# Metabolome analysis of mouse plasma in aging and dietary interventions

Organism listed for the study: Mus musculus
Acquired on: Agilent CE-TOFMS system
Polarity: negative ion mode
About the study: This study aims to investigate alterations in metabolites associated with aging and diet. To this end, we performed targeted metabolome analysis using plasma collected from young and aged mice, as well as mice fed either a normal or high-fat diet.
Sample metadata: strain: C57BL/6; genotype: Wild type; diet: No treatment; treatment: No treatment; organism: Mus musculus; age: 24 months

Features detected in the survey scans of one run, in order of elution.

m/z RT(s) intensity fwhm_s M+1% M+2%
61.943 366 1.4e3 4 - -
60.166 367 6.8e3 14 - -
120.613 367 3.4e3 9 - -
61.162 367 2.6e3 8 - -
62.103 367 1.4e3 13 - -
58.749 368 4.2e3 4 - -
72.995 368 1.4e3 27 - -
122.032 368 2.6e3 6 - -
92.313 369 3.6e3 13 - -
65.998 369 1.4e3 14 - -
58.651 370 3.9e3 4 - -
60.636 370 3.3e3 7 - -
60.586 370 3.5e3 5 - -
60.717 370 3.2e3 6 - -
118.704 370 1.8e3 8 - -
61.664 370 1.5e3 4 - -
77.996 371 4.9e3 345 - -
60.781 371 2.8e3 6 - -
120.984 371 2.5e3 7 - -
121.304 371 2.0e3 7 - -
62.024 372 2.4e3 5 - -
92.660 372 1.5e3 7 - -
61.828 372 1.4e3 6 - -
60.211 372 6.4e3 8 - -
92.615 372 1.9e3 5 - -
75.980 373 2.4e3 100 - -
92.744 373 1.3e3 7 - -
60.844 374 2.6e3 5 - -
144.995 374 2.6e3 59 - -
60.940 374 2.5e3 8 - -
121.329 374 2.0e3 5 - -
124.035 375 2.6e3 41 - -
61.673 375 1.6e3 5 - -
120.376 376 4.7e3 4 - -
58.829 376 4.3e3 6 - -
121.784 376 1.5e3 6 - -
60.188 376 6.7e3 7 - -
61.381 376 2.1e3 7 - -
121.175 377 2.3e3 6 - -
92.224 378 4.2e3 5 - -
